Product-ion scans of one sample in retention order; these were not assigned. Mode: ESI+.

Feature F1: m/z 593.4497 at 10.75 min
strong (>30%): 226.949 320.859 388.849 456.835 525.284 590.445
medium (5-30%): 139.032 144.083 184.890 200.080 273.066 307.219 379.251 491.877 576.433 590.407 591.094 591.413

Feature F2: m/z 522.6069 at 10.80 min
strong (>30%): 149.027 184.888 191.145 202.041 236.906 244.290 245.065 252.889 270.284 270.317 271.315 296.186 388.863 389.848 455.171 456.837 519.330 519.807

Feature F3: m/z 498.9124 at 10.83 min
strong (>30%): 226.949
medium (5-30%): 158.967 171.140 175.013 184.887 191.068 197.974 201.080 226.985 227.955 228.159 294.933 315.179 362.920 455.286 495.844 496.287 496.556

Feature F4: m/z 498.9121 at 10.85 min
strong (>30%): 226.953
medium (5-30%): 158.963 362.925 388.851 496.336
weak (<5%): 227.954 294.943 430.908 496.540 497.228 497.261 497.372

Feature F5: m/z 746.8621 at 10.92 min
strong (>30%): 709.378 710.378
medium (5-30%): 711.374
weak (<5%): 693.347

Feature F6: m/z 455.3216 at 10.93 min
strong (>30%): 175.010 184.893 185.890 227.958 290.964 315.112 315.160 320.859 321.863 351.193 376.287 388.860 413.266 423.263 430.479 452.516 453.205 453.308

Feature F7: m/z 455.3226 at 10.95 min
strong (>30%): 133.101 141.126 176.115 186.882 226.953 229.853 270.311 293.749 320.855 331.715 351.089 381.273 407.245 413.270 422.343 424.264 453.215 453.293

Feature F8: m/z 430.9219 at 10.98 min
strong (>30%): 226.951
medium (5-30%): 128.113 150.022 158.965 184.892 190.096 201.030 218.924 227.954 293.180 294.933 335.270 341.306 393.289 428.250 428.382 429.318 429.384

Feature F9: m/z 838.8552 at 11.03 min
strong (>30%): 226.952
medium (5-30%): 158.964 200.951 225.995 229.081 325.058 362.923 397.131 430.911 537.918 566.886 567.913 634.868 702.859 704.857 771.478 772.481 835.444

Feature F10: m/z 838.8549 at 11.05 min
strong (>30%): 226.947
medium (5-30%): 158.963 184.066 227.950 242.925 265.963 364.882 430.908 431.919 455.298 566.896 632.795 634.874 681.132 702.869 770.828 792.269 835.490

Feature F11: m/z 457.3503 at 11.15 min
strong (>30%): 345.216 455.314
medium (5-30%): 150.146 207.966 226.950 233.095 252.875 254.870 320.861 346.212 352.332 354.344 371.245 419.219 451.950 453.788 454.528 454.746

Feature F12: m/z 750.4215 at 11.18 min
strong (>30%): 709.378 710.382 711.377
medium (5-30%): 226.951 712.380 713.387

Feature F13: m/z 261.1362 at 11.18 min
strong (>30%): 90.027 200.959 258.274

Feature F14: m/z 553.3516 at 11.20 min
strong (>30%): 497.279 498.283
medium (5-30%): 551.355
weak (<5%): 441.218 499.282

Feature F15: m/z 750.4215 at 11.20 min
strong (>30%): 709.377 710.381 711.379
medium (5-30%): 226.953 653.319 683.441 693.343 694.348 695.348 712.381 746.858
weak (<5%): 362.921 713.378

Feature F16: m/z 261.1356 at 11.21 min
strong (>30%): 178.990 202.868 259.115 259.203 259.229 259.283

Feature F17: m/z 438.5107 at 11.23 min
strong (>30%): 151.102 158.962 226.952 301.177 304.843 324.900 328.836 333.189 371.164 392.986 393.325 407.221 417.690 420.819 423.162 435.284 436.296 436.909

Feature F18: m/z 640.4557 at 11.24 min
strong (>30%): 158.959 184.891 185.129 283.264 300.794 311.291 331.183 371.159 383.379 387.211 393.270 412.277 507.138 509.432 575.279 625.831 638.676 638.899

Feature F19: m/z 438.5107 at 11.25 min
strong (>30%): 149.026 149.134 150.027 185.858 214.251 226.959 260.866 288.158 292.161 299.194 301.135 323.334 327.124 371.086 371.158 371.846 406.227 422.867

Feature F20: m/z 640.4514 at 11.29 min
strong (>30%): 116.061 158.961 254.289 286.312 310.305 311.294 450.314 472.890 482.529 500.914 507.156 522.606 569.313 636.711 637.390 638.461 638.539 638.687

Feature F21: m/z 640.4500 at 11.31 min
strong (>30%): 129.984 150.935 169.095 200.953 205.163 226.953 265.958 336.952 388.846 401.933 432.920 465.316 474.853 483.544 504.950 507.145 521.583 570.971

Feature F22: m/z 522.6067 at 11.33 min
strong (>30%): 103.914 184.885 185.889 206.079 252.873 270.311 284.303 298.341 320.861 330.842 338.909 357.161 371.159 388.854 456.836 515.356 520.338 520.915

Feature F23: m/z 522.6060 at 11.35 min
strong (>30%): 223.221 226.954 250.879 268.308 270.317 282.319 320.862 321.864 333.214 339.246 388.852 403.386 455.312 485.779 489.330 519.324 519.353 520.546

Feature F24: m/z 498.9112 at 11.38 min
strong (>30%): 226.954
medium (5-30%): 90.977 158.961 184.887 207.883 227.949 292.958 294.932 320.867 327.880 362.924 417.344 430.912 455.298 485.358 488.168 496.347 496.495

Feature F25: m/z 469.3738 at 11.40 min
strong (>30%): 138.065 158.968 197.977 221.980 249.146 265.963 317.921 333.959 352.818 386.788 401.942 403.163 422.339 426.242 466.822 467.169 467.244 467.329

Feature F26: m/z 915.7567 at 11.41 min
strong (>30%): 469.364
medium (5-30%): 148.115 158.968 226.954 265.959 270.183 362.925 447.902 470.323 470.371 471.367 472.328 506.342 659.369 905.604 911.685 913.679 913.762

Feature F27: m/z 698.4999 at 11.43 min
strong (>30%): 226.953 362.927 430.915 498.894 566.890
medium (5-30%): 158.960 250.130 250.168 268.961 294.941 311.297 335.223 353.357 634.878 695.023 696.020 696.407 696.656

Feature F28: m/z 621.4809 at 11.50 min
strong (>30%): 263.121 491.336 519.364 520.367
medium (5-30%): 207.101 226.957 313.270 323.146 421.297 430.923 492.335 507.371 520.577 602.581 603.462 604.470 619.396 619.432

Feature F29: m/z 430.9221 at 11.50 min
strong (>30%): 226.949
medium (5-30%): 61.941 90.979 158.963 159.962 227.049 227.951 260.079 265.944 273.066 309.167 312.296 362.923 415.248 427.735 428.204 429.238 429.309

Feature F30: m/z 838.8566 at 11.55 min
strong (>30%): 226.951 362.922 566.886 702.861
medium (5-30%): 135.037 158.963 173.078 200.952 218.924 388.849 423.682 430.913 532.856 573.180 634.874 703.872 704.869 770.848

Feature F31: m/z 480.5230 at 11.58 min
strong (>30%): 142.121 150.047 158.969 228.234 229.238 256.267 266.174 287.304 326.341 371.161 388.834 399.256 433.327 441.293 445.269 454.837 477.494 478.254

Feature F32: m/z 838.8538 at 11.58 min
strong (>30%): 226.951 566.882
medium (5-30%): 158.965 220.178 227.953 249.114 265.962 362.926 389.254 430.913 498.902 514.879 542.938 567.888 634.877 702.867 770.854 771.483

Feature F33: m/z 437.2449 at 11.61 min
strong (>30%): 127.108 184.889 185.890 226.949 239.145 252.870 268.286 301.174 302.970 320.867 334.935 335.245 337.943 369.831 372.165 433.070 435.111 435.391

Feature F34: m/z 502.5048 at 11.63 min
strong (>30%): 184.893 226.952 227.953 228.955 265.957 268.961 300.987 301.202 318.865 337.131 428.040 437.232 459.949 468.297 499.378 500.296
medium (5-30%): 459.270 460.363

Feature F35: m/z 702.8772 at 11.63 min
strong (>30%): 158.963 226.953 362.927 430.913
medium (5-30%): 133.959 201.121 263.125 295.174 401.929 431.918 498.896 566.896 636.497 698.989 699.488 699.985 700.502 700.985

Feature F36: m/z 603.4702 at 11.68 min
strong (>30%): 122.097 123.101 226.953 265.962 319.221 397.218 401.937 402.943 430.913 431.917 469.370 469.927 573.347 600.930 601.338 601.476
medium (5-30%): 285.244 497.251

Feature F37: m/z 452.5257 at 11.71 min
strong (>30%): 452.520
medium (5-30%): 171.073 188.981 190.972 228.261 251.009 257.294 301.105 305.166 315.162 318.968 371.175 385.183 408.813 449.251 450.271
weak (<5%): 385.219

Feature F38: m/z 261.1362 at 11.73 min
strong (>30%): 59.956 111.037 145.815 149.063 166.163 190.900 190.979 201.858 218.147 227.139 241.886 243.169 259.018 259.084 259.111 259.147 259.219 259.290

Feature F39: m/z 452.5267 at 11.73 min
strong (>30%): 216.919 221.097 228.262 229.268 242.301 279.121 287.128 288.046 318.854 320.862 373.205 386.173 388.143 414.268 426.797 449.187 450.224 450.279

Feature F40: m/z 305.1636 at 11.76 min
strong (>30%): 303.107 303.149
medium (5-30%): 113.058 128.950 149.020 158.969 172.989 178.198 201.126 205.049 231.086 236.903 247.133 258.733 265.156 275.205 280.880 293.896

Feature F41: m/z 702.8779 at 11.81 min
strong (>30%): 158.964 226.950 430.913 566.885
medium (5-30%): 265.951 294.938 301.221 362.925 362.960 363.925 431.916 431.963 498.898 567.915 698.994 699.394 699.488 700.415

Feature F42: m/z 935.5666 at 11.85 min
strong (>30%): 226.949
medium (5-30%): 158.964 228.951 273.165 281.931 352.795 401.932 430.916 455.303 474.375 566.872 657.238 661.316 690.539 702.857 769.494 779.497 931.649

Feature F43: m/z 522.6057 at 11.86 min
strong (>30%): 184.886 226.945 228.879 229.756 254.280 330.854 353.095 405.845 430.915 480.509 481.517 484.254 520.339
medium (5-30%): 112.124 270.316 388.859 519.323 520.307

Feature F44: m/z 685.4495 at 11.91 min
strong (>30%): 683.427
medium (5-30%): 135.056 226.951 277.179 294.949 329.251 360.797 362.925 378.902 430.916 447.914 556.351 614.095 644.054 667.683 670.400 682.763 683.122

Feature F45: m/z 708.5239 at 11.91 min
strong (>30%): 439.202 495.263 496.270 551.327 663.448 664.452
medium (5-30%): 205.114 383.140 552.332 553.332 573.408 607.389 608.406 609.409 704.451 705.474 706.467 706.974

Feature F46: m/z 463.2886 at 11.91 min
strong (>30%): 158.960 226.948 463.290
medium (5-30%): 161.015 189.017 220.091 243.942 324.881 393.200 407.192 417.351 420.149 430.905 461.279 461.490

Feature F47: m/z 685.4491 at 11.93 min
strong (>30%): 683.432
medium (5-30%): 158.965 214.153 226.949 366.904 379.921 430.914 664.449 682.500

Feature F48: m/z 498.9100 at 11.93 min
strong (>30%): 226.952 362.930
medium (5-30%): 158.962 202.030 227.955 228.961 252.890 282.322 294.936 329.659 361.154 455.336 458.944 495.568 495.845 496.808 497.256 497.371

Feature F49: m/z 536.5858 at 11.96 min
strong (>30%): 158.964 184.892 226.952 265.965 268.966 270.312 284.296 347.244 453.784 469.326 492.547 493.565 494.524 533.363 533.458 533.556 534.345 534.561

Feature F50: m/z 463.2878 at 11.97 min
strong (>30%): 59.086 146.851 158.965 214.249 226.954 346.847 375.205 393.206 415.289 449.124 460.280
medium (5-30%): 227.971 242.288 294.944 325.021 385.231 430.906 460.349

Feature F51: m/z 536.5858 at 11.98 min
strong (>30%): 226.953 265.965 284.293 453.793 454.777 492.542 494.528 495.538 533.440 533.856 534.342
medium (5-30%): 158.965 227.962 426.953 465.905 470.931 534.557 534.859

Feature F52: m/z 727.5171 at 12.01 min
strong (>30%): 685.436 686.440
medium (5-30%): 226.951 265.967 362.926 592.801 685.548 687.440 688.465 725.587
weak (<5%): 197.972 284.908 449.179 498.886 570.763 685.732 697.877 724.751

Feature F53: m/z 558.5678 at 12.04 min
strong (>30%): 158.964 186.110 216.926 265.979 269.248 282.316 284.937 312.898 343.125 401.266 420.398 420.754 422.069 425.864 516.512 524.865 555.440 556.367

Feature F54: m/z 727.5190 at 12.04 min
strong (>30%): 685.435 686.438
medium (5-30%): 162.936 226.953 235.129 240.094 251.889 252.910 311.298 320.850 334.159 420.905 430.903 488.762 660.616 686.376 687.440 725.120

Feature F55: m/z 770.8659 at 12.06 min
strong (>30%): 226.951 498.896
medium (5-30%): 158.964 200.951 201.115 235.130 251.122 292.958 362.925 363.936 401.949 430.910 491.322 499.902 566.888 567.467 634.876 770.855

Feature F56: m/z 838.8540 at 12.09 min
strong (>30%): 226.951
medium (5-30%): 158.022 158.963 165.161 265.973 294.933 362.923 430.913 431.929 432.926 498.910 566.889 614.491 634.869 698.482 702.861 770.857
weak (<5%): 771.493

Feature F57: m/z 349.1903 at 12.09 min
strong (>30%): 160.134 226.953 229.187 347.174 347.255

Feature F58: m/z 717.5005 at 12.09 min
strong (>30%): 649.499
medium (5-30%): 191.151 198.050 212.064 226.791 226.954 279.228 341.202 365.227 377.003 430.905 479.361 631.185 650.502 651.513 672.488 713.534 715.589

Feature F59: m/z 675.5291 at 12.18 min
strong (>30%): 184.888 226.953 265.964 326.876 362.923 371.186 401.942 469.924 587.417 657.510 658.506 659.517 673.432 673.490 673.577
medium (5-30%): 323.198 430.916 546.393

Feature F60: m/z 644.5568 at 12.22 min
strong (>30%): 519.365
medium (5-30%): 207.097 241.142 263.124 263.236 313.269 314.278 337.276 467.369 642.432
weak (<5%): 335.259 641.416

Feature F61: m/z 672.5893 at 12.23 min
strong (>30%): 227.006 266.027 385.315 402.040 431.020 467.477 470.043 499.027 546.570 587.578 588.573 609.634 629.522 657.674 669.631 669.817 670.107 670.572

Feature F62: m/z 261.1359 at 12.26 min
strong (>30%): 159.116 192.067 192.973 259.211 259.275

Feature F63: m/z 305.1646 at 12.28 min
strong (>30%): 130.017 237.055 266.335 303.163 303.219

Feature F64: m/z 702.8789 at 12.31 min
strong (>30%): 226.950 362.928 430.915
medium (5-30%): 158.965 265.961 294.940 363.939 431.917 432.921 498.899 537.908 566.887 633.504 634.875 659.271 698.984 699.527 700.600

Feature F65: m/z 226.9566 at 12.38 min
strong (>30%): 158.962
medium (5-30%): 90.977 91.984 115.963 126.969 127.978 143.954 159.002 159.977 161.964 163.111 163.131 172.986 181.135 186.108 186.991

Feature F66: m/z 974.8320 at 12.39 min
strong (>30%): 226.951 430.916 702.869
medium (5-30%): 158.963 224.000 294.936 312.873 362.929 363.931 441.309 566.888 633.547 770.847 802.807 838.843 906.833 944.322 947.658

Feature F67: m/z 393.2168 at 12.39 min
strong (>30%): 131.964 158.963 226.952 233.223 327.235 350.064 376.187 391.117 391.157 391.210 391.284

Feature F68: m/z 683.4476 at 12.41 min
strong (>30%): 158.959 226.949 242.923 294.933 362.935 388.868 399.211 430.918 520.573 561.329 580.555 665.334 680.565 681.560
medium (5-30%): 286.188 342.118 481.231 643.655

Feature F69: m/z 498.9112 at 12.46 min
strong (>30%): 226.951
medium (5-30%): 158.962 228.957 294.936 362.931 430.913 495.521
weak (<5%): 184.891 227.956 302.062 363.040 455.339 496.226 496.268

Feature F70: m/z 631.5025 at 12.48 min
strong (>30%): 226.952 362.927 430.914
medium (5-30%): 158.963 159.973 227.959 294.939 313.273 319.225 320.222 337.277 363.927 375.252 431.914 498.905 543.439 566.880 629.363

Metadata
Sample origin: Cyanobacteria
Acquired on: maXis
Preparation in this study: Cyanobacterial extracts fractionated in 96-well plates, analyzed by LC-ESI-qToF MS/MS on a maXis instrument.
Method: LC-ESI-qToF MS/MS, maXis
Dataset: Cyanobacteria
Accession: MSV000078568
